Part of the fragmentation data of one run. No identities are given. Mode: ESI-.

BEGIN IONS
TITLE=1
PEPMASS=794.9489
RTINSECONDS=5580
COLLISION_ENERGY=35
464.1647 5
538.4424 4
662.1357 3
730.9887 100
748.5009 92
750.8214 4
777.0489 6
END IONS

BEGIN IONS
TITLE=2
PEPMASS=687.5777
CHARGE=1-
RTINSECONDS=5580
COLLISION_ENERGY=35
581.2674 4
606.2395 5
613.9896 6
619.7544 4
620.5284 4
631.3016 4
642.5505 100
643.7809 3
644.4466 5
645.3255 4
652.2843 6
670.3541 11
671.1890 5
672.5370 4
END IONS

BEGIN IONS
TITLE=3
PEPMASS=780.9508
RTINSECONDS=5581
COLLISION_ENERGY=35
268.8839 10
315.0696 8
481.0319 9
581.3193 11
666.3954 8
690.4248 13
715.1197 8
735.0206 8
736.1896 11
736.8024 12
741.1011 8
744.3076 8
762.6176 100
763.5682 17
END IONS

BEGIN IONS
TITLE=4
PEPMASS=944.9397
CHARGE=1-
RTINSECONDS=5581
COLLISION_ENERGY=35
476.2529 10
581.1746 3
658.9225 3
680.8920 5
797.4688 6
799.0798 9
880.8732 100
898.9381 10
901.0043 11
913.1810 6
917.7314 14
924.9311 14
926.6151 11
927.3209 4
END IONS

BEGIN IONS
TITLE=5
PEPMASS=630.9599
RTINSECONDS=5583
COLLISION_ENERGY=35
280.9698 51
319.0555 43
327.2013 20
330.9858 30
380.8374 72
431.0886 89
564.1097 34
585.3666 100
587.4860 43
588.8458 44
608.4003 31
611.0842 20
612.1630 57
613.0458 52
END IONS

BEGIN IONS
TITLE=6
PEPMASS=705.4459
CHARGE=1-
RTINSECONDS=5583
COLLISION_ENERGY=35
277.2785 100
445.2134 11
519.3698 11
633.4488 10
639.0352 24
642.9489 17
658.9658 22
660.9193 15
661.7859 15
669.2614 13
669.9940 11
686.3597 23
687.2552 58
688.4290 43
END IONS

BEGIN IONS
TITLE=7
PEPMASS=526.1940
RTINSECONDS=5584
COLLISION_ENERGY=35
242.1353 7
381.4277 6
435.4605 7
463.4784 7
464.5011 15
465.5300 11
468.4722 8
480.1163 39
481.4290 12
482.4913 5
506.6835 6
507.5219 37
508.2936 23
509.1986 100
END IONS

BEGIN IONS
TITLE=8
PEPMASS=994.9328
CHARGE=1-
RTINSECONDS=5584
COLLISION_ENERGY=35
457.1246 3
462.4475 4
723.1654 8
849.1257 3
930.8905 100
939.7788 10
947.8567 12
949.1116 3
950.8760 7
951.6978 11
954.8949 4
958.2107 4
966.4764 6
975.0300 23
END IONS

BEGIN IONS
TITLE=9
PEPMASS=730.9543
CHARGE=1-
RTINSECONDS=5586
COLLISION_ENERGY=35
280.9601 61
381.0854 28
419.0141 41
475.2408 23
481.2782 26
502.3461 38
584.3560 25
586.8486 26
591.0245 24
684.1740 100
684.9509 26
692.3170 52
712.6663 57
715.6259 30
END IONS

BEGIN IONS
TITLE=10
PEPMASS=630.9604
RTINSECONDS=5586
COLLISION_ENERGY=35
281.0022 39
331.1442 100
369.3914 31
431.0046 68
519.4160 31
571.5369 43
585.0154 41
586.6943 34
587.4218 60
594.0375 69
595.5416 38
597.5869 48
612.2579 94
613.2676 73
END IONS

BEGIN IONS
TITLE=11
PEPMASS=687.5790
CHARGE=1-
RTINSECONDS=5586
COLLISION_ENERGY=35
561.6846 8
614.1437 6
628.3588 8
634.2304 5
642.1553 39
642.8795 100
644.4791 11
652.4758 8
667.0114 5
669.1722 6
670.4205 28
671.5048 8
672.7433 8
674.1431 6
END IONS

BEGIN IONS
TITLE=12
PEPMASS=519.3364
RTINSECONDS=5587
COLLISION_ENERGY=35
265.1673 21
463.4308 5
465.3635 4
473.1755 8
475.2932 40
476.1325 5
477.5253 6
499.2589 4
501.4188 100
502.3734 38
503.3952 40
504.4106 15
510.6194 4
513.1730 6
END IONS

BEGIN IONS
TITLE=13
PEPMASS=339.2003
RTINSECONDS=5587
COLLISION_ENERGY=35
170.0423 11
183.0258 100
184.1141 11
198.0471 7
211.1432 3
254.7596 4
271.1159 3
275.1599 8
277.2906 12
293.0536 3
294.7307 9
321.2925 72
323.0931 7
333.2307 4
END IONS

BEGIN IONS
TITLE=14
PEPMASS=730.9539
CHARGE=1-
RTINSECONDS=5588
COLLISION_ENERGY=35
280.9608 100
331.0405 31
381.0002 40
419.0232 35
431.1407 34
478.5427 21
530.2933 23
603.7170 20
684.2186 60
687.2915 46
712.5057 52
713.8520 29
715.4315 29
716.4863 23
END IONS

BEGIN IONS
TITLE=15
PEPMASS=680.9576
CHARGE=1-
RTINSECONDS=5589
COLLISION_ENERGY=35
219.2545 17
280.7875 17
318.9965 28
331.1527 31
477.3284 12
481.1754 37
496.9492 12
594.6276 12
607.2853 19
634.3728 36
642.1888 14
649.9637 13
662.3932 100
663.5704 53
END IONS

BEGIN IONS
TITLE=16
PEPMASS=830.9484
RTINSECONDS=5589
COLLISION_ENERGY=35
354.8308 53
391.1275 57
531.0517 86
571.4858 44
577.2491 59
707.8542 64
748.8150 44
784.6486 56
786.4740 84
799.6407 54
810.8994 81
812.8198 95
815.5582 100
821.9835 43
END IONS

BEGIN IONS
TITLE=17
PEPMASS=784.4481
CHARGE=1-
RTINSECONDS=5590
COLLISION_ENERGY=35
429.4855 8
454.1730 100
455.1688 86
595.6310 8
637.3641 8
641.4506 8
703.5177 15
720.9243 7
723.7962 12
739.5399 16
749.5114 19
767.0677 27
768.0102 15
779.2175 9
END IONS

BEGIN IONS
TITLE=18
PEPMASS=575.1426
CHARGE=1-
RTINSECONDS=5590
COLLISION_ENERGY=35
403.4326 11
478.2457 42
479.3746 50
507.3575 23
519.3934 89
520.3550 53
521.3006 38
529.3176 46
531.1089 100
531.9346 14
553.1443 11
555.0782 35
556.4322 34
557.3965 42
END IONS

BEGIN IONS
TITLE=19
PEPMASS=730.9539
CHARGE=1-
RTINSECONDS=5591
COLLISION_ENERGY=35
219.0673 26
269.1373 62
280.9770 61
481.3161 21
530.9901 39
671.3990 33
683.2435 21
684.6722 49
686.3680 25
687.5540 33
707.7117 21
712.5145 25
713.3245 100
715.6244 21
END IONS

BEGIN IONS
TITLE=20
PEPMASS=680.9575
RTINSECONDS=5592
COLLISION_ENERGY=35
299.2315 26
381.0718 34
461.5074 21
529.1683 29
539.8388 21
577.1363 33
592.1790 33
594.7815 32
617.1209 22
618.3035 24
634.2961 22
661.1071 44
662.3776 100
663.4153 55
END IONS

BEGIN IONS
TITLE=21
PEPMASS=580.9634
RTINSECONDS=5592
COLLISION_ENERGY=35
280.9855 31
331.0830 26
437.3651 29
512.4046 26
521.5310 29
522.2446 35
523.4918 20
534.1978 27
535.3763 35
536.4973 92
537.3936 39
540.0222 20
562.8800 100
563.5655 59
END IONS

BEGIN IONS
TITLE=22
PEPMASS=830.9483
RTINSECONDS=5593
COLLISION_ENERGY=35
255.2766 41
273.0598 35
277.0471 38
380.9515 35
553.4880 68
742.3625 100
746.6592 60
770.4289 48
777.7463 75
784.4590 66
794.3625 80
795.6969 29
812.5812 82
813.4883 87
END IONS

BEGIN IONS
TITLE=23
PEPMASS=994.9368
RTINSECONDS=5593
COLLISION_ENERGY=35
578.1074 5
599.4208 8
663.3289 4
729.5505 12
850.2198 6
851.2992 3
853.4252 5
871.0687 8
892.6437 4
906.5581 5
931.0317 100
950.9369 15
975.1016 16
976.8088 12
END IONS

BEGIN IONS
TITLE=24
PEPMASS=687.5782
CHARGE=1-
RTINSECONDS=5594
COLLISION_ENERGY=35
555.5358 3
583.4702 2
587.7123 3
626.1982 3
627.4805 4
629.1453 4
640.4501 2
641.7130 100
643.2526 2
643.8832 4
666.8862 5
668.7459 3
669.5544 8
671.4108 2
END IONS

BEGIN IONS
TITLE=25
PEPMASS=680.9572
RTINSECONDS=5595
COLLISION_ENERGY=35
331.1783 48
493.8887 19
508.7219 28
539.8820 20
619.1849 19
620.4567 25
621.4153 17
634.2121 19
635.2650 21
638.7682 19
641.3574 18
646.8237 17
662.8751 100
663.5903 50
END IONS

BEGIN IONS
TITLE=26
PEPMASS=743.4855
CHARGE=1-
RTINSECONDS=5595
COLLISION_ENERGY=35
277.2324 4
413.1750 3
414.4204 12
415.2806 6
491.2920 5
507.4268 38
508.3766 53
509.3255 44
665.3220 5
680.9845 100
700.9669 6
701.9017 4
725.0087 5
727.5143 8
END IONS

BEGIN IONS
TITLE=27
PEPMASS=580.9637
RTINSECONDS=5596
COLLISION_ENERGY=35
281.0814 28
331.1147 17
381.1459 29
475.6819 17
513.1353 13
518.3870 21
519.5223 20
523.2532 15
534.1600 30
537.5959 53
544.0756 17
561.1292 13
562.4481 100
563.5538 70
END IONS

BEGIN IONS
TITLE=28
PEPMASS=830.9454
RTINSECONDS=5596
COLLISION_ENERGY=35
269.1153 59
381.0363 72
398.2653 37
413.4830 49
421.3073 53
531.1452 34
553.4623 57
578.4656 49
604.3036 38
651.1893 42
726.8717 41
776.6915 59
786.8900 78
812.9460 100
END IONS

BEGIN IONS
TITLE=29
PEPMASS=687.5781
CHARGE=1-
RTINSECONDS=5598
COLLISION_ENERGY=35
255.2343 2
339.3646 3
467.1889 3
543.1199 2
595.3665 3
625.2147 2
641.5766 100
643.6383 4
651.0864 3
669.5003 6
671.4457 2
672.2617 3
END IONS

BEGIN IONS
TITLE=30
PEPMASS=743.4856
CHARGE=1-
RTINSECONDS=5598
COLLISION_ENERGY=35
257.1468 3
278.3099 4
414.2657 4
507.3828 13
508.3296 40
509.4409 50
681.0461 100
685.1468 3
698.9130 3
701.8063 5
717.9717 3
722.0898 4
725.2789 3
727.3469 8
END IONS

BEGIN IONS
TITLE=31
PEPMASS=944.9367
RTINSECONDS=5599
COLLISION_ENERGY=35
428.9406 5
551.8403 9
676.0949 5
729.8422 10
860.9558 4
880.8970 100
885.1186 9
892.6938 8
898.0108 7
900.3857 4
904.9648 4
925.0208 32
926.4936 19
927.1780 17
END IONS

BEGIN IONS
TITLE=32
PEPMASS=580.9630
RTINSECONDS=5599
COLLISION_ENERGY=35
281.1982 34
381.2018 37
402.3400 20
425.0841 28
513.3466 36
518.5622 35
519.5445 29
536.5745 40
537.4243 86
539.2677 23
543.7798 20
544.7852 28
562.5475 58
563.5634 100
END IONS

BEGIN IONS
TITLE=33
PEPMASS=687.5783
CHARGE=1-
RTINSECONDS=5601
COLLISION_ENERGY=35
281.3206 4
501.3531 2
559.4165 2
626.1761 2
641.6254 100
643.4061 3
651.1174 2
667.0761 5
669.5853 8
END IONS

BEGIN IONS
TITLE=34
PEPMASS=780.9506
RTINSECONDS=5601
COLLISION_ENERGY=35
269.0466 19
330.9552 20
476.3049 11
481.0918 8
494.4902 8
521.9590 10
676.6797 9
692.6533 12
712.2730 14
720.9631 16
722.2992 8
736.4180 38
737.1835 11
762.6343 100
END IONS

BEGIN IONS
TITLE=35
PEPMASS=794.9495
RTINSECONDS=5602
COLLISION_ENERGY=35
731.1118 100
748.5436 19
750.5983 3
756.0578 2
774.9684 3
777.1973 3
777.9469 3
END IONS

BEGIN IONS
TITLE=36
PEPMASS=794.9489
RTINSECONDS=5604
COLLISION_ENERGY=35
464.2795 2
538.8353 4
731.0048 100
734.6480 2
748.4731 25
750.7586 5
758.2831 4
775.0947 4
777.6014 2
END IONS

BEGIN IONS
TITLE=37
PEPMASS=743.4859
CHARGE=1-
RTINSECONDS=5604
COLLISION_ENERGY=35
256.3109 4
279.3035 11
280.2375 7
490.0386 6
507.3336 20
508.3503 42
509.3629 19
680.8983 100
687.7763 5
698.9378 4
701.4860 11
705.8955 5
724.9723 13
727.5467 10
END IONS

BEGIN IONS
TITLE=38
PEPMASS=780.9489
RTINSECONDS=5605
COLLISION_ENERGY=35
264.8034 15
281.2239 31
431.3091 19
698.5807 15
706.8488 12
722.3099 19
734.3599 25
736.7376 11
737.7310 12
744.3362 17
752.4562 16
761.0126 12
762.5569 100
763.4018 28
END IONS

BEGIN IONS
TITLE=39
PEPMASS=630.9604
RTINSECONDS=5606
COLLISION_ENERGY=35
281.1384 77
331.1510 89
362.0590 46
368.9550 60
381.0922 48
431.0984 80
542.2925 54
546.4421 62
583.0609 65
584.1877 100
587.5970 45
602.6763 53
612.0130 55
613.2680 69
END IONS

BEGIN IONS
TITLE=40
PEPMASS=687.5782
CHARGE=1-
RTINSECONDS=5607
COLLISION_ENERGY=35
237.2226 3
281.2580 4
488.1443 3
516.9769 4
537.2845 3
586.0174 3
609.8881 6
620.4030 3
625.5490 5
628.4919 3
642.5543 100
644.6168 5
668.1133 8
670.7002 7
END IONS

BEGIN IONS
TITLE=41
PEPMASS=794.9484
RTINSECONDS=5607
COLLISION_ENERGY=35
538.5028 3
730.8959 100
748.4730 17
774.9813 5
777.1591 4
END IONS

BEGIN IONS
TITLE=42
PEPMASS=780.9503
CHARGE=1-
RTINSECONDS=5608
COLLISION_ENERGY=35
281.0645 8
319.1530 8
330.9755 10
496.4778 8
519.0186 5
690.3754 7
720.8620 11
734.0797 6
735.2355 6
736.8445 22
737.6938 8
744.6108 17
762.4915 100
763.6372 9
END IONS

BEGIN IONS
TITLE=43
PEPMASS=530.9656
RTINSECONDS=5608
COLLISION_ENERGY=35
219.0991 18
243.2112 19
269.2355 24
281.0468 56
331.0459 35
425.3406 24
460.0143 23
463.2346 21
485.5087 29
487.2828 22
496.1641 26
500.8727 18
512.3812 62
513.1905 100
END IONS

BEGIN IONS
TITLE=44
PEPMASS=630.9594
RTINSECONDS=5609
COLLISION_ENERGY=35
280.9908 59
331.0833 99
480.9460 46
527.1672 71
543.5042 42
584.1987 100
586.2375 73
587.4312 45
594.3131 42
595.6624 74
598.7101 44
610.8962 51
612.0937 87
613.3024 69
END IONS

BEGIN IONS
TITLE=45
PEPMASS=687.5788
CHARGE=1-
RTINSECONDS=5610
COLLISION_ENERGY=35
282.3248 2
445.3355 2
476.8682 3
628.4706 3
642.7198 100
644.6061 5
669.1057 2
672.9873 2
END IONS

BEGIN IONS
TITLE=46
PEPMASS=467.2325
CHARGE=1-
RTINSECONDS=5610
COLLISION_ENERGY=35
405.0217 2
405.6586 3
423.2563 5
449.2375 100
450.3092 20
451.4791 3
END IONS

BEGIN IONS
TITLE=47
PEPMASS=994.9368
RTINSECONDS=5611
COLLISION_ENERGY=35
329.1469 9
698.8044 23
742.5906 14
825.5192 21
836.8208 17
892.6742 9
896.7126 11
931.0310 100
948.2542 12
950.9518 9
962.8733 29
975.2892 11
976.7749 33
977.5138 13
END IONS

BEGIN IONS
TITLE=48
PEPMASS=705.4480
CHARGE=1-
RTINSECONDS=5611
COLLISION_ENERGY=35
277.3149 100
445.4018 14
529.2283 14
559.5103 11
587.9462 13
641.7247 10
659.0673 24
661.2031 39
661.8739 16
669.3456 38
671.9946 12
686.5677 51
687.5174 69
688.5840 20
END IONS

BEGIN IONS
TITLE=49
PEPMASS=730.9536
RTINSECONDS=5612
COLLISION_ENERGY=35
279.2212 27
281.0800 63
293.3250 25
331.1781 32
467.8000 25
480.8728 61
572.0193 31
581.1014 33
627.6381 27
686.6049 78
711.0080 39
712.3034 100
713.4898 31
714.7985 34
END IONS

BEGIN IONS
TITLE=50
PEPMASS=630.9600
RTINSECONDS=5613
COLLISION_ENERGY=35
281.1291 49
318.9219 22
381.0850 34
431.0587 34
480.6571 23
501.5629 21
570.8416 28
573.5754 22
584.2731 100
587.7601 23
595.2985 30
610.8363 22
612.2673 68
613.4538 100
END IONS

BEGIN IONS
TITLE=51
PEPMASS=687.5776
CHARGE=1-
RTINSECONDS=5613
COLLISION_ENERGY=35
457.3685 3
559.0985 3
609.6422 2
614.1408 2
626.5342 8
629.2969 2
642.6656 100
644.2880 6
644.8932 2
646.8990 2
649.0185 2
660.9655 2
670.4467 8
672.3748 3
END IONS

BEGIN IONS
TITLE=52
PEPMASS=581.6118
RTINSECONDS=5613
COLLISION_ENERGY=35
269.1677 13
281.1990 21
330.9943 37
381.0195 21
493.2487 17
512.9666 17
519.4921 32
521.5860 12
523.5720 13
535.4916 31
537.4885 21
540.0082 12
547.5132 42
563.4873 100
END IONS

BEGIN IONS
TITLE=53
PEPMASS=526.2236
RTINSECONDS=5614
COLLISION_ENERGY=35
421.2765 8
433.4951 8
437.2968 8
463.6821 8
464.5178 10
465.4985 23
466.4459 7
480.3792 13
482.4464 6
497.4963 6
506.0019 6
507.5074 31
508.4554 48
509.2425 100
END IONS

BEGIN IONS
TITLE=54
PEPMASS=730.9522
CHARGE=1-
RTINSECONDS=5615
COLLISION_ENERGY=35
218.7934 27
269.0464 49
280.9409 100
330.9643 30
431.0071 38
530.9014 22
547.0400 18
657.2170 21
684.1956 44
685.1776 46
686.4553 44
694.2731 22
712.3784 44
713.1102 29
END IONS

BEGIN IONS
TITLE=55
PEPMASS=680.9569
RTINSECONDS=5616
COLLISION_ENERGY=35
219.0140 22
231.1999 28
281.2524 57
331.1465 28
370.1285 19
422.4242 19
474.2899 20
530.8765 26
576.7653 24
613.1960 35
618.1454 31
637.3801 67
662.6911 100
663.6447 28
END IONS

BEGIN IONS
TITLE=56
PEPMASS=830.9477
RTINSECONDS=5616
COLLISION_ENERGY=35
280.9706 56
319.1917 63
381.0707 41
391.4534 64
431.6710 40
451.2762 69
500.5658 54
553.5061 100
686.1550 34
743.9711 46
768.9336 42
772.3062 37
776.8228 36
784.5088 81
END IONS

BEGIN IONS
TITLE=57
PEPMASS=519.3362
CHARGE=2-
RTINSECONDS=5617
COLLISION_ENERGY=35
265.1395 9
266.0566 4
385.2748 3
433.5004 3
459.1405 3
465.4362 3
473.4315 3
475.3420 31
476.2107 14
483.3140 4
501.3676 100
502.4380 27
503.4047 36
504.4785 18
END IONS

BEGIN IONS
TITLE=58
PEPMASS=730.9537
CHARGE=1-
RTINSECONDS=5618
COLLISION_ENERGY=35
281.0098 100
297.1321 20
331.1558 42
381.0259 21
452.4380 15
475.9839 21
481.0163 13
616.4416 18
654.2532 12
662.1454 11
686.8431 14
695.1602 15
712.5842 13
713.6425 25
END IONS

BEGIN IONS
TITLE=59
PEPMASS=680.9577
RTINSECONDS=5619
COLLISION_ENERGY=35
275.1777 36
281.1190 36
330.9868 27
430.9857 52
481.2928 40
605.6275 24
619.1440 22
636.8998 33
642.7489 37
661.0510 24
662.1856 85
662.7900 100
663.5363 65
665.5591 54
END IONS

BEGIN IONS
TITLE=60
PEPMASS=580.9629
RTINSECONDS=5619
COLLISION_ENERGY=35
281.1322 47
381.1652 28
518.4993 52
519.5305 51
521.3085 27
523.5731 24
535.0477 54
536.4422 48
537.3636 76
544.0985 53
545.4521 26
560.8922 24
562.6762 76
563.5677 100
END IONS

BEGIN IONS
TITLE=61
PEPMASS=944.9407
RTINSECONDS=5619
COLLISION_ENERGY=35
493.2922 4
654.2047 4
679.2883 4
799.4269 3
830.0038 4
868.6800 3
880.8471 100
900.3561 5
901.0100 12
903.5427 2
904.8362 6
924.9874 22
926.2040 15
927.1153 6
END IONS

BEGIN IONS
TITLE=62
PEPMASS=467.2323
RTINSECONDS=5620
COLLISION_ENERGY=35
212.8150 2
369.3400 2
423.4193 7
449.2890 100
450.2846 24
451.2672 4
END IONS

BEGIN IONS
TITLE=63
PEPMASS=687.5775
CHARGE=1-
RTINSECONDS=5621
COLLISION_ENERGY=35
338.7323 3
387.2809 2
411.2482 3
441.4906 2
553.0296 3
619.4927 2
627.3265 3
641.5776 100
649.2524 5
667.0195 8
669.2494 3
669.9619 4
670.7922 5
671.5438 2
END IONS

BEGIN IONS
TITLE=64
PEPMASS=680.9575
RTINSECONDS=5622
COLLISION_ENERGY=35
294.3502 38
331.0232 62
480.9581 57
549.2178 44
612.2585 66
622.3439 80
635.3409 61
636.3338 64
637.5730 49
643.0882 43
660.3002 51
662.0848 44
662.7090 100
663.3788 55
END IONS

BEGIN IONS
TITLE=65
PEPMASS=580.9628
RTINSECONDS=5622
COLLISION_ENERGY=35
281.0425 21
381.0893 21
475.4586 14
500.2225 12
509.5181 16
512.5087 14
518.5905 31
521.2173 33
523.3770 24
536.4915 26
537.3651 39
545.4482 15
562.6168 35
563.4822 100
END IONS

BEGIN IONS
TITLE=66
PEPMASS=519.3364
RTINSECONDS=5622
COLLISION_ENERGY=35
265.1722 11
266.2924 3
457.3531 3
463.2800 6
465.4238 3
473.4315 4
475.3284 32
476.3893 13
483.2335 3
498.8611 3
501.3875 100
502.5513 52
503.4777 26
504.4112 19
END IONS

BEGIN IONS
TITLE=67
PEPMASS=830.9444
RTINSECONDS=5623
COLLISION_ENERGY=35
315.1377 39
319.0334 31
381.1946 100
419.0261 35
431.1140 45
464.3246 77
553.1587 54
560.0402 43
764.1322 43
770.6262 45
776.2532 52
785.2499 38
812.1216 100
815.3686 96
END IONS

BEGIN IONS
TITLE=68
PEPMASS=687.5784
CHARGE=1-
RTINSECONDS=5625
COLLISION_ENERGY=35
432.9830 3
583.1266 3
587.1580 3
619.0924 3
641.1344 17
641.8136 100
643.0225 6
668.7488 5
669.7295 5
670.4140 2
671.4799 7
END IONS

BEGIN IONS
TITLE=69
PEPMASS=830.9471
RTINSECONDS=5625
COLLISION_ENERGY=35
331.0218 52
500.1899 30
551.6682 60
577.4717 33
631.1334 62
751.6362 33
754.5506 39
787.7051 68
792.6542 100
811.4047 40
812.7454 35
814.0254 29
815.8216 49
824.5217 52
END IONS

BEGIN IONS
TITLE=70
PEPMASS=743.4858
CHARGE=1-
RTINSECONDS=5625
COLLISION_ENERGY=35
280.3222 10
415.4539 6
416.2698 3
507.2542 29
508.3715 63
509.3146 28
680.9670 100
699.2334 6
701.0633 7
701.7962 6
705.1326 4
724.9504 5
726.4482 4
727.4652 5
END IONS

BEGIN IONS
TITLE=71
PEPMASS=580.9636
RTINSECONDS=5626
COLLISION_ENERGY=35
268.9061 20
281.0110 31
330.8077 20
495.5472 22
517.5864 31
519.2038 61
520.4144 24
522.6416 35
534.7523 23
536.5272 47
537.4748 74
552.6464 29
562.5630 100
563.4144 92
END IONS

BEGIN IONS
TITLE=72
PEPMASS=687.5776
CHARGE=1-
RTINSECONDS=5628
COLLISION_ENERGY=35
626.1578 3
629.9391 2
641.7388 100
643.3264 7
649.3061 3
651.4562 3
666.9135 4
669.2857 9
670.2868 3
671.2010 3
END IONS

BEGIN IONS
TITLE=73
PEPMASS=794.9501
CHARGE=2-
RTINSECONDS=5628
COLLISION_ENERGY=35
464.1240 5
730.9344 79
748.3802 100
END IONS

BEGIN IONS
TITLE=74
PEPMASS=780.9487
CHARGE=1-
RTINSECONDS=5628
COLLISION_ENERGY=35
512.3093 19
551.0424 14
581.0237 17
586.2354 14
692.4495 13
712.3138 16
734.5722 29
735.3807 28
736.4698 22
744.3165 31
751.0644 19
751.7803 12
762.6446 100
763.7646 41
END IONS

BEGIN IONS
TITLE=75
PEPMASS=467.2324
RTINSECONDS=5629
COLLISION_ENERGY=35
405.4850 4
409.3785 2
423.4951 7
449.2790 100
450.2402 26
451.3376 4
END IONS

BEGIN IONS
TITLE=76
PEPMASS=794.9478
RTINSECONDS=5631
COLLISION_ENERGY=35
464.1843 5
731.0535 73
748.4478 100
749.1340 2
750.7095 2
775.2790 3
776.4167 4
END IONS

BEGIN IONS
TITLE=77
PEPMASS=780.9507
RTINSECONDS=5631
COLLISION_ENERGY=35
497.2939 11
573.5754 13
581.1144 11
635.5818 11
690.2344 20
692.8710 22
734.5718 14
736.4716 26
744.5134 38
745.6344 14
752.8115 16
757.6553 20
762.4874 100
763.5364 14
END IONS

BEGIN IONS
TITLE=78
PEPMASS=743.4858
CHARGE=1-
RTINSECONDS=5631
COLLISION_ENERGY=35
256.3050 8
279.2403 8
280.2307 4
414.3796 4
507.3487 30
508.3956 35
509.3337 32
525.2277 5
661.1208 4
681.0875 100
699.0043 6
700.8005 8
705.1328 4
727.4526 10
END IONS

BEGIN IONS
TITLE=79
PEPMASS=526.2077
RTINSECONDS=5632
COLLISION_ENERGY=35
221.1650 9
435.3600 9
457.9961 8
463.5602 17
465.4691 50
467.3959 18
480.0853 39
481.4330 21
482.4037 15
489.2216 11
490.4304 13
507.7623 68
508.6750 69
509.3759 100
END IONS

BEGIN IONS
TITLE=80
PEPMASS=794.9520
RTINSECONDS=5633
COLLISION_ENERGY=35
464.2278 4
537.4020 2
731.0449 100
748.5097 80
749.3214 3
758.6633 2
774.8689 5
776.8510 3
END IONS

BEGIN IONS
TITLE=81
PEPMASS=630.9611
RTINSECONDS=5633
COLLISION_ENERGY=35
229.2878 27
280.8990 65
330.9306 99
381.1954 38
431.1019 34
563.2829 27
572.3453 49
583.9715 41
584.7006 27
601.7635 44
611.0845 83
612.3145 100
613.1929 43
614.4756 35
END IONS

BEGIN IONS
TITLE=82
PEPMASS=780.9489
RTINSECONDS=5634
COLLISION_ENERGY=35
281.0899 12
295.1722 9
422.2763 10
467.1819 11
580.8605 14
636.9689 9
705.4370 15
734.6255 19
735.3839 10
736.3189 12
737.0639 8
761.0241 13
762.6949 100
763.4996 12
END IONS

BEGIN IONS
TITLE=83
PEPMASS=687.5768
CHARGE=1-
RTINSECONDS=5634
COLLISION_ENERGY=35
394.4755 4
434.0395 5
517.1114 4
537.0464 12
545.0948 4
560.1046 9
584.7923 4
603.5643 5
641.8818 22
642.7210 100
648.9664 4
670.6733 12
671.4250 4
673.2363 4
END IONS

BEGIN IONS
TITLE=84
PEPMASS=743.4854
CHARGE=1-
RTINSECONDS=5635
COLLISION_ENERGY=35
278.3296 4
279.2878 4
413.4052 7
414.3493 10
415.3406 6
489.1677 4
507.4139 19
508.3561 32
509.3513 39
680.9477 100
701.5244 4
725.0001 10
726.7739 6
727.6176 12
END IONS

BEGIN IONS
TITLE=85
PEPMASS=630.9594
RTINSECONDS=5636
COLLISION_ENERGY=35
281.1901 27
331.0445 47
351.1649 27
381.3208 100
484.1404 28
563.2748 28
566.4847 31
585.0599 56
595.4039 36
596.0678 45
601.7811 33
611.1055 50
613.3151 94
614.1872 28
END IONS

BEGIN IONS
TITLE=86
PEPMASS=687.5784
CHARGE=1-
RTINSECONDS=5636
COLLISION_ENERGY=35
295.1859 3
369.7241 2
536.9514 4
556.6121 3
580.9658 4
616.5862 4
619.8522 4
626.4694 3
629.4802 3
641.6053 8
642.7172 100
652.4324 2
670.0761 4
671.8320 3
END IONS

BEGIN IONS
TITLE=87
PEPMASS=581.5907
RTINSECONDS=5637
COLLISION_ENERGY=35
281.0181 13
319.1586 10
331.1067 25
381.1598 15
492.1456 12
496.9063 10
521.5065 10
523.4355 22
535.5036 41
536.6701 13
537.8652 40
545.2723 13
562.2770 11
563.5137 100
END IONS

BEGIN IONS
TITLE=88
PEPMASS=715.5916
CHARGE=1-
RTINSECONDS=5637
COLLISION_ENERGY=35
227.1380 2
460.8413 3
461.4979 42
483.1848 4
668.5538 2
669.3239 4
681.4769 3
698.9847 5
699.7017 100
713.3989 3
END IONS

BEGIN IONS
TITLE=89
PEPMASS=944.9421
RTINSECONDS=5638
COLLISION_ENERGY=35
370.1245 2
586.2393 3
625.3997 9
698.5194 2
872.5158 4
876.3502 3
881.0991 100
900.2502 4
901.1940 4
905.1402 3
923.4979 10
924.8828 53
927.1116 17
927.8893 4
END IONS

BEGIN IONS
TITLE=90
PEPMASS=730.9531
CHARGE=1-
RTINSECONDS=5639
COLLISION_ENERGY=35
269.0359 19
280.9694 76
331.0214 51
381.1783 58
419.0961 29
469.2316 23
487.5445 20
531.0723 32
684.2525 34
687.9008 20
709.8599 66
712.8008 94
713.5952 100
714.8106 47
END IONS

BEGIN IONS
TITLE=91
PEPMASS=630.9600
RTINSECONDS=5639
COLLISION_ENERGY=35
219.0044 23
281.1331 38
331.0254 33
381.1249 26
412.2479 20
433.7055 20
529.4279 22
566.5364 25
571.6600 25
584.2175 32
595.5794 30
596.3609 21
611.1191 100
612.5815 69
END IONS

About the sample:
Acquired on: LTQ-FT (Thermo Fisher Scientific)
Sample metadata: blank or medium control
Study: LC-MS analysis of parsley
Accession: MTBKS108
